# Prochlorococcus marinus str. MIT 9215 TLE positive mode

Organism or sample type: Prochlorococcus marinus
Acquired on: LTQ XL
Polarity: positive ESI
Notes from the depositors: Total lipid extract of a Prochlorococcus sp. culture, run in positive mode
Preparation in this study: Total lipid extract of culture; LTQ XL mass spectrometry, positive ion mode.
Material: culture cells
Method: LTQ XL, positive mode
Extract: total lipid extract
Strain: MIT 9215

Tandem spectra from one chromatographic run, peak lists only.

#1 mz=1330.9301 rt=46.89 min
	1232.1449=28
	1263.2534=31
	1283.5647=29
	1284.3916=51
	1295.1995=42
	1300.7264=30
	1302.5518=30
	1303.5464=41
	1308.4220=100
	1317.9508=33

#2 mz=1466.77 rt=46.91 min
	1412.4929=33
	1413.6722=60
	1426.8511=40
	1433.6740=19
	1437.0804=21
	1438.0165=100
	1439.7789=10
	1441.7919=29
	1442.5938=10
	1447.8358=12

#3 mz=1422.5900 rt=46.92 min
	1078.0383=27
	1090.1089=63
	1091.1196=16
	1177.9019=19
	1179.0513=17
	1190.0576=75
	1191.1199=17
	1289.9437=100
	1291.1743=34
	1350.2268=16

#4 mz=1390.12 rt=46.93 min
	1081.0304=48
	1239.1233=44
	1317.4037=38
	1334.4681=44
	1342.0344=58
	1351.9637=100
	1353.5377=79
	1361.9136=42
	1370.9939=75
	1390.1127=50

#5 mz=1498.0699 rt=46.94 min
	1197.0975=28
	1419.1892=60
	1434.9952=41
	1447.8984=78
	1448.8331=21
	1457.5165=100
	1459.0479=27
	1465.7875=23
	1468.9291=47
	1474.2013=32

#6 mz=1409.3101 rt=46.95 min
	1026.6598=31
	1298.1658=32
	1332.1714=100
	1341.6763=88
	1348.6370=37
	1361.7407=46
	1373.3535=35
	1375.4956=30
	1376.6802=63
	1384.8157=70

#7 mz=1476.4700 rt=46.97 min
	1396.3881=13
	1419.1885=28
	1421.6332=100
	1423.3566=11
	1428.5936=20
	1444.7511=57
	1446.4135=20
	1448.3400=11
	1449.7701=22
	1453.1705=40

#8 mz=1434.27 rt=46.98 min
	1368.2068=84
	1369.9585=50
	1376.0935=80
	1397.5753=44
	1402.6696=35
	1404.6854=70
	1406.0924=61
	1411.6709=100
	1412.7863=37
	1415.2150=46

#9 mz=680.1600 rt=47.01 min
	542.7798=85
	543.8041=39
	562.8054=30
	610.7402=100
	611.7895=40
	612.7561=52
	620.7099=27
	632.8478=52
	661.4236=33
	662.5440=35

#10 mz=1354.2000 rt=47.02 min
	1254.0427=15
	1286.8602=8
	1294.2981=14
	1299.0227=12
	1316.2921=10
	1318.1007=8
	1322.1099=22
	1330.1659=100
	1335.3694=9
	1336.4121=12

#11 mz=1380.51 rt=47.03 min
	1100.1570=52
	1286.3636=66
	1322.9010=61
	1331.6962=46
	1343.8634=72
	1344.7699=54
	1351.4670=62
	1352.5615=72
	1355.6171=74
	1356.7581=100

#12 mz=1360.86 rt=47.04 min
	1291.8036=61
	1301.1206=40
	1315.4088=50
	1321.5918=100
	1325.2969=48
	1331.7981=39
	1340.2554=34
	1341.3938=80
	1342.3848=51
	1343.4821=34

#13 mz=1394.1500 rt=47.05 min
	1129.1838=40
	1324.3436=56
	1344.4871=43
	1346.7415=39
	1350.1605=61
	1357.6174=61
	1360.8264=100
	1370.4551=66
	1373.4263=51
	1374.4431=49

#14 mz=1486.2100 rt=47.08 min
	1237.0262=53
	1378.7524=87
	1390.5588=65
	1392.2603=83
	1420.5804=79
	1444.6534=100
	1447.9287=70
	1453.3076=54
	1459.5919=83
	1462.3519=53

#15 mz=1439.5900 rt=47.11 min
	1284.8047=54
	1332.8074=69
	1347.5212=100
	1352.0120=68
	1372.5283=62
	1392.6960=52
	1399.6205=68
	1406.0380=48
	1416.3224=65
	1417.6627=61

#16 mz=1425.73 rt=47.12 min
	1272.7272=18
	1331.3503=17
	1342.3984=24
	1346.5945=23
	1362.0035=28
	1389.6217=27
	1394.9203=26
	1395.7579=18
	1406.7758=22
	1423.9867=100

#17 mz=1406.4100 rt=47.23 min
	1307.0350=100
	1318.2831=45
	1328.2107=62
	1329.5052=61
	1358.0164=44
	1374.9425=75
	1376.8726=61
	1382.1177=79
	1386.6426=56
	1389.8518=48

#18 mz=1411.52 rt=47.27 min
	1138.0214=67
	1258.0605=67
	1332.5176=73
	1335.6863=74
	1357.0143=81
	1364.7919=100
	1372.8678=80
	1378.3535=62
	1381.8782=68
	1390.4841=93

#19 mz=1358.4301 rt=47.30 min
	1240.2142=45
	1290.5352=28
	1321.1299=72
	1322.9602=100
	1324.7451=52
	1330.2041=27
	1335.8108=34
	1336.8098=36
	1337.6455=31
	1339.2335=25

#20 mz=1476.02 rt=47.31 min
	1037.1489=42
	1074.4347=39
	1412.3317=44
	1426.6168=100
	1429.1891=50
	1431.3610=37
	1443.0238=44
	1448.0377=58
	1455.6927=74
	1458.3849=38

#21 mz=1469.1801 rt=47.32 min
	1379.2369=55
	1390.7040=48
	1391.7030=95
	1420.9772=99
	1421.9850=100
	1423.1039=60
	1434.3839=59
	1448.8832=58
	1450.3397=89
	1457.2689=45

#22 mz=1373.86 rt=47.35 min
	1276.8959=56
	1304.3745=69
	1314.1331=58
	1323.5786=61
	1332.9290=78
	1339.1433=79
	1340.2952=100
	1343.9329=56
	1353.6094=58
	1354.5927=93

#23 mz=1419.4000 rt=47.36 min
	1078.2067=29
	1090.1024=45
	1189.9252=86
	1290.0848=100
	1358.8982=30
	1373.9237=64
	1381.5853=65
	1386.8077=31
	1393.4252=54
	1404.8273=42

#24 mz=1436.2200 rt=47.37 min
	1131.7224=33
	1309.2483=57
	1362.9402=31
	1378.4814=59
	1387.5007=40
	1402.0718=40
	1405.1553=100
	1407.9274=33
	1410.7509=80
	1412.4667=39

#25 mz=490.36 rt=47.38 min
	352.8266=34
	354.9425=51
	420.8244=38
	421.8372=42
	422.9236=100
	431.2013=35
	443.8698=73
	444.9532=35
	472.4353=97
	473.4968=55

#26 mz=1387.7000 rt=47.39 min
	1332.0469=27
	1339.4138=32
	1340.5337=50
	1353.8455=38
	1355.1251=44
	1356.2142=29
	1359.1721=100
	1362.5763=30
	1368.9113=41
	1369.7423=32

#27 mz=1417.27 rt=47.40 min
	1252.9326=42
	1266.6895=52
	1382.5531=41
	1384.7958=87
	1388.3635=88
	1390.0692=100
	1391.5865=55
	1393.2424=68
	1397.7826=94
	1399.5839=49

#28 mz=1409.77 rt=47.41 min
	1255.4648=42
	1300.0962=40
	1338.8489=40
	1352.4585=70
	1364.7168=27
	1379.9883=100
	1384.4901=52
	1386.3988=29
	1389.5250=44
	1390.6376=26

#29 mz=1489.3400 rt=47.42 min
	1416.7452=100
	1419.7129=39
	1423.7013=35
	1450.8256=50
	1457.2667=29
	1461.6549=89
	1464.6053=83
	1465.4684=42
	1466.4637=54
	1473.0867=27

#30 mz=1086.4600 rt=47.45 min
	948.3573=29
	950.6501=29
	1016.3826=31
	1018.4285=28
	1026.3525=26
	1050.6499=35
	1064.4714=46
	1067.8340=100
	1068.9083=34
	1069.6189=27

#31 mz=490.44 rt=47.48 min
	318.7599=32
	354.9328=53
	413.1730=33
	421.6685=45
	422.8533=100
	429.9218=34
	431.0502=44
	443.8852=73
	472.4571=84
	473.3294=33

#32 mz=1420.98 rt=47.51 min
	978.0156=26
	1077.9209=28
	1090.0442=48
	1177.8923=18
	1178.9791=15
	1189.9120=64
	1191.0363=17
	1289.8712=100
	1358.6740=23
	1390.4102=15

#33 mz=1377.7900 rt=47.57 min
	1215.5800=63
	1241.3024=91
	1265.8799=55
	1304.8167=88
	1338.2131=78
	1339.8691=100
	1344.4436=60
	1345.7646=69
	1352.0647=68
	1355.3207=53

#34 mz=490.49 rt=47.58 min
	308.9282=25
	353.9423=26
	354.8800=32
	413.3719=21
	422.9510=100
	431.4781=41
	443.9095=47
	444.8689=22
	472.4412=90
	473.5085=32

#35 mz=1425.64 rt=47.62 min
	1221.2074=26
	1293.7628=21
	1309.8188=19
	1383.2141=21
	1393.5363=35
	1394.3024=50
	1396.2482=20
	1398.8994=42
	1422.8923=100
	1423.9980=83

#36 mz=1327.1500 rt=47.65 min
	1250.3999=41
	1290.4021=80
	1291.7593=32
	1294.0493=36
	1297.2435=100
	1301.0422=55
	1302.7062=48
	1305.4202=91
	1306.6735=43
	1308.2950=39

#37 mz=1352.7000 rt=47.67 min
	1285.2225=81
	1304.5182=63
	1305.7498=56
	1318.6101=88
	1320.1261=100
	1320.9309=60
	1328.3195=76
	1329.3950=43
	1332.7134=85
	1334.4897=42

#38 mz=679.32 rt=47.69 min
	221.0480=43
	265.0842=33
	267.1946=22
	309.2231=65
	353.1362=48
	397.3248=27
	485.1886=30
	573.2625=30
	591.3438=76
	635.3995=100

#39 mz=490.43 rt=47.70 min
	313.1823=20
	354.7760=26
	404.9686=27
	421.9927=23
	422.8428=93
	431.2095=54
	443.9056=50
	444.8211=25
	472.3860=100
	473.3583=32

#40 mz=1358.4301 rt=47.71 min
	1263.0037=91
	1286.6041=100
	1293.1024=59
	1298.7405=89
	1327.6006=55
	1333.9468=66
	1335.0898=51
	1339.1732=57
	1340.1324=80
	1342.1213=78

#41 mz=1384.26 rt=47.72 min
	1196.1274=52
	1196.7362=86
	1310.0276=77
	1315.1572=82
	1332.8420=52
	1334.0852=57
	1359.1495=59
	1365.4825=100
	1366.4207=72
	1367.8148=61

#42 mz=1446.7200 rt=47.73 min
	1199.0002=13
	1377.1587=24
	1404.2500=20
	1411.5192=100
	1413.6010=26
	1415.7671=38
	1423.9247=18
	1426.8016=13
	1427.9503=12
	1429.2369=15

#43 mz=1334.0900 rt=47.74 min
	1274.1096=48
	1284.5724=41
	1298.1538=55
	1298.9000=55
	1309.7957=72
	1311.2578=72
	1312.0291=45
	1313.1265=100
	1314.6995=57
	1315.6840=42

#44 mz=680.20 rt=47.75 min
	542.7552=83
	562.7237=35
	610.7646=100
	611.8731=48
	612.8260=42
	620.8096=44
	622.8962=39
	632.7213=55
	661.2165=56
	662.1101=36

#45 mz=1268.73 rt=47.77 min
	1095.6685=62
	1200.7405=55
	1209.6504=61
	1221.3386=72
	1225.2280=100
	1228.6182=53
	1231.6716=58
	1245.2366=100
	1247.4067=64
	1258.4587=58

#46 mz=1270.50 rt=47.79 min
	1166.7903=27
	1177.9984=36
	1201.0294=55
	1201.9717=100
	1202.8389=33
	1222.7958=37
	1224.9675=26
	1250.6604=39
	1251.4900=24
	1252.3162=38

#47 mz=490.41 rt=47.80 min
	354.8843=32
	404.9508=48
	421.7935=40
	422.9262=74
	431.1477=55
	432.9161=30
	443.7437=78
	444.8853=33
	472.3186=100
	473.3521=53

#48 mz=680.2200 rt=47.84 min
	542.7538=52
	543.8106=38
	610.6945=100
	611.7358=44
	612.7281=30
	620.7186=26
	633.8275=33
	661.1749=42
	662.2700=27
	663.2919=34

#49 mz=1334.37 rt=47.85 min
	1139.2891=56
	1252.8676=55
	1269.8270=36
	1270.7972=46
	1273.5967=45
	1274.7050=100
	1286.8284=59
	1298.7605=71
	1302.5386=38
	1313.7856=65

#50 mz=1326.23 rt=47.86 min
	1269.0002=23
	1292.4839=22
	1298.6394=29
	1299.6997=22
	1301.0569=39
	1302.3413=93
	1303.9880=100
	1305.4114=58
	1306.2285=59
	1323.9294=53

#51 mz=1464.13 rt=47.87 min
	1148.4055=35
	1325.8239=38
	1417.5110=34
	1420.4612=100
	1421.9254=38
	1427.3654=47
	1432.7277=42
	1440.0082=39
	1444.0568=55
	1445.5916=33

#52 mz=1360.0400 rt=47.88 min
	1194.7729=16
	1291.7230=14
	1305.6946=100
	1322.0537=20
	1326.0610=50
	1327.3348=19
	1328.6108=13
	1329.4508=24
	1341.0392=35
	1342.1057=15

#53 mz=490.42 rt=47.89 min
	308.8990=26
	353.8723=27
	354.9277=42
	421.8734=42
	422.9120=98
	431.1362=57
	443.7910=74
	444.9846=30
	472.5267=100
	473.4809=41

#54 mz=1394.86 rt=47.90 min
	1250.9396=18
	1327.5100=17
	1338.6907=18
	1356.6414=19
	1359.9644=20
	1367.6919=42
	1368.7000=100
	1370.3127=26
	1375.3115=28
	1385.8297=18

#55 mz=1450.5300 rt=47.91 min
	1404.5049=23
	1409.0040=40
	1411.0952=100
	1417.1831=55
	1418.2448=37
	1419.4982=26
	1420.7518=28
	1422.1337=57
	1427.2695=33
	1428.4998=36

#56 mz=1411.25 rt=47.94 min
	1273.3319=34
	1344.8278=33
	1356.9443=30
	1363.3142=35
	1372.7437=66
	1374.3218=80
	1375.8794=58
	1381.8313=44
	1388.5499=100
	1389.7413=41

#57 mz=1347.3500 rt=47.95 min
	1074.1671=18
	1201.1763=18
	1279.2559=19
	1280.2081=17
	1290.7446=25
	1305.1489=18
	1310.6312=34
	1313.2965=100
	1320.9009=46
	1329.7189=21

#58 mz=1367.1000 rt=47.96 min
	1304.0420=33
	1305.6338=32
	1319.6633=69
	1320.8992=61
	1330.4119=40
	1331.4581=100
	1332.9834=51
	1335.0786=37
	1345.2649=31
	1348.2280=47

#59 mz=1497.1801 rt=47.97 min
	1093.6874=38
	1269.1254=77
	1329.9130=42
	1413.0250=91
	1457.6396=55
	1463.2919=75
	1464.3751=72
	1465.4576=56
	1472.9567=100
	1476.6571=61

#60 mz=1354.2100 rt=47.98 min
	1292.2815=35
	1297.8827=45
	1314.6841=45
	1318.8925=56
	1319.6951=90
	1320.4343=100
	1321.4984=41
	1330.0043=36
	1333.5330=54
	1335.1892=35

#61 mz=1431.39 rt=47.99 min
	1335.7123=36
	1363.6584=27
	1373.6682=40
	1391.4033=69
	1399.0853=42
	1401.1927=30
	1402.9469=38
	1405.9813=100
	1411.9285=44
	1412.9768=22

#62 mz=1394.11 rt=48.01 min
	1211.9353=51
	1247.0287=88
	1318.2917=67
	1334.8936=52
	1345.8243=49
	1356.6780=68
	1359.7629=48
	1364.4521=82
	1365.3718=100
	1372.6467=68

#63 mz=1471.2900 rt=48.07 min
	1407.0419=100
	1411.8889=43
	1416.0399=22
	1417.9921=22
	1426.5802=81
	1431.5071=33
	1437.1310=31
	1439.6976=42
	1447.0431=33
	1448.0328=31

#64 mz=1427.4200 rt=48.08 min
	1334.5400=27
	1356.5564=25
	1358.8263=26
	1362.8262=24
	1390.5217=60
	1391.7883=28
	1395.2754=29
	1396.2739=100
	1399.6405=26
	1400.5343=34

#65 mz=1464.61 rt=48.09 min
	1026.1962=84
	1352.8740=37
	1407.2987=48
	1418.1969=100
	1422.0195=48
	1423.9755=81
	1431.1455=40
	1435.1823=46
	1441.2562=54
	1442.1676=37

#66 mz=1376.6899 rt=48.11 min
	1250.4259=25
	1257.2025=20
	1296.1394=21
	1323.9762=21
	1339.4482=51
	1340.2850=48
	1344.4838=36
	1348.0693=23
	1354.8545=100
	1358.5247=21

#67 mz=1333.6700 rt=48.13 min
	1245.8125=42
	1272.4229=57
	1274.2819=46
	1298.6294=45
	1302.9681=93
	1309.0598=35
	1311.0430=47
	1311.7378=68
	1313.0574=100
	1315.3036=41

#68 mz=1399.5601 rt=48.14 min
	1136.5872=41
	1266.1211=42
	1304.3960=67
	1331.5792=48
	1335.8436=36
	1345.2893=36
	1346.1506=100
	1371.1539=69
	1376.1211=36
	1378.9067=57

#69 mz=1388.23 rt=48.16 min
	1318.4581=35
	1322.2267=46
	1327.7939=33
	1347.0865=29
	1349.7114=63
	1353.5034=42
	1356.0570=43
	1358.9841=100
	1361.7413=61
	1370.5350=42

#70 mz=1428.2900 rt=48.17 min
	1313.3025=33
	1351.8716=45
	1372.9086=59
	1375.7219=100
	1383.3591=53
	1398.2186=42
	1401.2203=41
	1402.7701=28
	1404.2262=29
	1405.2864=39

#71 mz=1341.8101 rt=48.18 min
	1144.2368=37
	1258.9966=49
	1274.5709=45
	1282.4591=30
	1288.2537=32
	1290.2515=62
	1293.6073=63
	1295.6958=32
	1321.7639=100
	1325.8325=32

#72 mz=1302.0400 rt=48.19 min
	1164.9845=53
	1212.5610=44
	1250.7168=60
	1251.3224=42
	1267.3950=45
	1272.5063=42
	1275.9011=91
	1281.5670=76
	1282.5903=100
	1286.0052=50

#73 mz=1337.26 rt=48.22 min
	1197.3120=38
	1217.0258=48
	1265.6897=33
	1268.7096=42
	1274.1804=36
	1290.4103=61
	1301.6265=40
	1302.9424=31
	1313.9071=100
	1335.2010=28

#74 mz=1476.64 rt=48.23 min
	1141.9500=36
	1404.6815=100
	1407.5331=31
	1410.2322=47
	1416.8877=66
	1425.4650=36
	1444.2715=44
	1448.8655=60
	1452.8832=65
	1457.4337=44

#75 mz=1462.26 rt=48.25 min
	1415.1514=10
	1417.2012=15
	1421.2218=25
	1426.6764=13
	1429.4186=21
	1431.0516=42
	1437.2333=100
	1438.0398=19
	1441.0090=11
	1441.9489=13

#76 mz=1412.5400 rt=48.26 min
	1344.6921=33
	1346.3163=33
	1347.3583=39
	1348.6987=54
	1356.1113=35
	1372.2878=34
	1380.7224=39
	1391.2806=55
	1392.0780=41
	1393.9301=100

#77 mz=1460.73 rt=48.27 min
	1336.4590=16
	1347.1162=19
	1352.9639=16
	1380.2290=15
	1405.4293=17
	1425.4496=25
	1432.0775=18
	1433.6752=20
	1435.5166=100
	1438.5477=22

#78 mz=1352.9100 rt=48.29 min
	1182.1194=46
	1316.8479=78
	1318.1007=49
	1319.5596=58
	1320.2100=69
	1321.0215=46
	1325.9055=100
	1332.8804=50
	1333.8872=89
	1334.6901=72

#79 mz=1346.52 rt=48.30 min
	1259.7087=40
	1281.5139=100
	1286.1440=53
	1302.3456=44
	1303.9468=49
	1313.5620=53
	1314.5227=47
	1321.9514=52
	1326.4877=44
	1329.9990=74

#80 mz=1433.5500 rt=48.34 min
	1192.9360=36
	1250.4097=45
	1334.5867=100
	1339.9468=37
	1342.6300=46
	1358.1992=33
	1377.0167=49
	1404.8524=35
	1405.6682=39
	1407.6416=50

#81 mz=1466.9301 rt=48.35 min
	1208.3636=19
	1313.8657=21
	1392.1090=26
	1405.9321=20
	1408.0438=37
	1417.3818=100
	1418.0729=32
	1420.5374=29
	1431.5061=34
	1446.2526=21

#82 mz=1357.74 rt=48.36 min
	1189.0006=28
	1278.6052=25
	1297.0105=31
	1310.5957=24
	1315.5825=21
	1324.5688=53
	1327.8077=25
	1335.1329=100
	1338.5199=40
	1343.8857=20

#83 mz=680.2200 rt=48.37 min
	542.7596=90
	544.7748=29
	560.7841=30
	610.8129=100
	611.8614=53
	612.8455=51
	632.7288=44
	633.6959=34
	661.4387=44
	663.5472=33

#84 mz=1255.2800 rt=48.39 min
	1118.6974=46
	1186.6222=54
	1195.2812=67
	1195.9666=46
	1207.9333=60
	1221.4440=86
	1223.7227=57
	1229.7202=100
	1236.1045=48
	1237.7699=58

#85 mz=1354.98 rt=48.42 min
	1197.0969=45
	1262.3491=38
	1285.5786=64
	1302.3248=40
	1316.8530=54
	1319.8656=100
	1320.5295=82
	1321.5045=45
	1327.3000=61
	1337.2111=47

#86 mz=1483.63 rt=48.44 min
	1012.6306=46
	1361.0081=85
	1376.6334=35
	1433.1383=63
	1444.0338=77
	1451.6718=42
	1453.5918=47
	1455.7386=48
	1457.5204=100
	1462.9878=40

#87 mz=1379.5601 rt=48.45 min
	1100.2908=41
	1278.9358=47
	1300.8407=30
	1309.4777=41
	1338.5681=32
	1340.3824=33
	1342.8098=100
	1349.4915=39
	1354.8259=33
	1356.3950=68

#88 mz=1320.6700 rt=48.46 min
	978.1284=22
	989.9550=32
	1078.0376=21
	1089.9421=41
	1189.9695=81
	1283.3652=23
	1292.2529=30
	1297.4424=24
	1298.6675=100
	1299.3032=59

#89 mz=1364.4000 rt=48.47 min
	1243.0485=50
	1273.0466=64
	1288.4773=76
	1330.6256=62
	1333.9302=59
	1338.7285=62
	1340.3730=100
	1341.5287=49
	1342.2910=46
	1348.1648=46

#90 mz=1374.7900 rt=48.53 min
	1227.4402=50
	1310.8702=32
	1313.5215=23
	1320.5476=36
	1328.3464=84
	1341.5540=100
	1345.0869=62
	1346.2610=25
	1350.0493=65
	1356.6018=28

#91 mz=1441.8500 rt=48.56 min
	1321.8431=14
	1362.6447=15
	1373.1084=14
	1376.2638=14
	1390.4591=16
	1391.6796=17
	1405.3458=33
	1407.3014=29
	1409.6647=18
	1417.9935=100

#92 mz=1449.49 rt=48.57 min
	1265.7451=39
	1311.5337=45
	1314.4121=45
	1351.0780=50
	1374.2837=41
	1385.8353=59
	1408.3146=46
	1418.5831=100
	1426.9104=65
	1431.6948=53

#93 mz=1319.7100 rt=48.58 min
	1077.8938=28
	1090.0060=33
	1189.9570=68
	1279.7158=27
	1289.0371=30
	1292.4257=36
	1296.6949=27
	1298.5170=100
	1299.3926=37
	1300.3828=43

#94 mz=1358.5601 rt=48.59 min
	1260.6489=75
	1262.2424=72
	1272.4316=68
	1281.6592=100
	1294.6027=82
	1317.4150=68
	1320.3005=88
	1325.3051=74
	1338.1691=93
	1340.8660=97

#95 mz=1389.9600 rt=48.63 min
	1266.1985=65
	1312.0071=82
	1322.2659=67
	1343.7457=71
	1345.0825=79
	1351.6274=100
	1357.6694=69
	1368.5325=76
	1370.9282=91
	1371.6285=77

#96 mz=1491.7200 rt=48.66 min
	1417.9766=100
	1426.7833=30
	1428.6012=34
	1436.0629=37
	1444.1385=59
	1453.5682=29
	1457.8599=49
	1471.2108=63
	1472.4034=50
	1489.9512=37

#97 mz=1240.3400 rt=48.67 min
	1102.5750=70
	1179.9198=62
	1189.7008=59
	1190.6433=91
	1204.6782=60
	1208.9907=69
	1209.8745=60
	1219.2100=53
	1220.6508=100
	1221.4744=90

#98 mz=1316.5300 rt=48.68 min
	1119.8044=39
	1237.9561=100
	1246.3245=46
	1270.4036=40
	1279.8695=42
	1286.7264=60
	1287.9531=56
	1292.4155=37
	1293.3914=36
	1299.0690=59

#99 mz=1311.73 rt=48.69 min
	1172.4302=13
	1243.0957=19
	1262.0063=43
	1263.1405=19
	1272.8276=19
	1284.9473=16
	1289.1506=31
	1290.6791=42
	1291.4781=100
	1292.7550=22

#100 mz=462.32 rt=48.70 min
	131.9635=6
	278.9946=5
	326.8045=5
	346.8892=7
	385.2705=3
	392.9834=20
	393.8606=7
	394.8429=28
	404.8837=6
	444.9663=100

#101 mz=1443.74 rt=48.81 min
	1377.1107=38
	1381.7502=40
	1391.6410=92
	1394.0872=100
	1394.8824=45
	1398.3790=37
	1415.3612=78
	1419.6932=44
	1420.4113=56
	1421.3882=40

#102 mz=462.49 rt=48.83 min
	132.0388=11
	326.9055=4
	346.8927=4
	392.9678=3
	393.8874=8
	394.9178=26
	404.8989=6
	427.0120=4
	444.9652=100
	445.9894=8

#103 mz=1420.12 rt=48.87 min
	865.9596=15
	978.0598=26
	1078.0103=31
	1089.9550=53
	1178.0159=21
	1189.9167=68
	1289.9396=100
	1350.2408=12
	1380.8716=12
	1400.3013=15

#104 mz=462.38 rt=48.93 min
	132.0134=13
	347.0120=7
	392.9480=19
	393.8417=9
	394.8705=24
	404.9662=8
	426.6689=5
	444.4081=17
	445.0695=100
	446.0025=8

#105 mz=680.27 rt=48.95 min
	542.7947=61
	544.8506=35
	562.8353=34
	610.7751=100
	611.7653=37
	612.8419=50
	620.7951=37
	633.6756=33
	661.5518=59
	663.5114=38

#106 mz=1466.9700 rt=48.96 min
	1316.0232=100
	1336.8535=17
	1344.5583=25
	1359.9573=21
	1384.8088=24
	1416.3041=33
	1418.1047=17
	1426.9176=65
	1428.4828=16
	1437.5560=24

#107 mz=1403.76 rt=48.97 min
	1311.8453=100
	1332.8728=21
	1348.4707=13
	1355.7942=15
	1358.1074=12
	1364.3525=45
	1367.5231=14
	1369.8986=28
	1382.9805=14
	1385.3190=15

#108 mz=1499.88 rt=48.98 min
	1233.3370=25
	1403.9976=39
	1435.6705=24
	1444.0846=26
	1445.2870=42
	1462.7172=30
	1464.4126=26
	1471.9216=85
	1472.8898=100
	1482.3092=27

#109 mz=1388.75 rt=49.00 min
	1258.2592=19
	1275.1077=12
	1319.8013=12
	1342.6124=15
	1354.4695=17
	1356.2954=12
	1359.1638=100
	1360.4912=43
	1366.5892=12
	1368.6528=16

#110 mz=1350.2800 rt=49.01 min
	996.0084=42
	1263.0925=49
	1275.4818=31
	1291.8340=36
	1299.0253=35
	1304.4757=35
	1309.1101=31
	1310.7699=56
	1325.0144=84
	1327.4806=100

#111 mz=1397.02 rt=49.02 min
	1267.1892=7
	1313.7344=100
	1336.7118=8
	1345.6917=10
	1362.2401=30
	1363.6521=9
	1371.3665=14
	1372.5884=6
	1373.4272=12
	1377.3945=11

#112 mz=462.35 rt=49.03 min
	132.0724=12
	278.9333=4
	326.9930=6
	346.8382=7
	385.3131=3
	392.8921=20
	393.8916=5
	394.9045=24
	404.9092=6
	444.9002=100

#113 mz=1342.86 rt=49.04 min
	1259.1300=72
	1272.9158=59
	1280.8121=60
	1297.6541=71
	1302.6890=100
	1307.1659=85
	1308.7534=74
	1309.6150=62
	1319.8757=90
	1321.5806=84

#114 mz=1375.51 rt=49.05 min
	1063.9944=100
	1284.0249=40
	1320.9121=50
	1321.8962=55
	1344.7598=46
	1347.0381=63
	1350.6414=54
	1351.8391=69
	1352.8029=41
	1357.6693=39

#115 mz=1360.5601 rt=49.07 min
	1165.0077=53
	1218.6409=100
	1283.7756=51
	1313.2920=45
	1314.5562=41
	1324.0359=55
	1326.1790=43
	1337.0511=55
	1340.4767=59
	1341.7983=39

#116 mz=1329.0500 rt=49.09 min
	1179.8456=24
	1192.5798=28
	1237.8943=22
	1293.7942=20
	1297.2313=27
	1300.5452=100
	1304.8042=22
	1306.1521=25
	1310.4637=22
	1311.6660=22

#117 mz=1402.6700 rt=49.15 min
	1314.6189=16
	1344.1940=21
	1346.5286=57
	1354.5323=26
	1365.3953=16
	1372.2004=16
	1374.9515=54
	1377.1064=100
	1382.5524=26
	1391.1556=18

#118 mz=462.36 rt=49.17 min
	132.0290=14
	278.8938=8
	346.9268=6
	392.8878=21
	393.8865=9
	394.8145=29
	404.8235=11
	418.4695=7
	444.4562=34
	445.0746=100
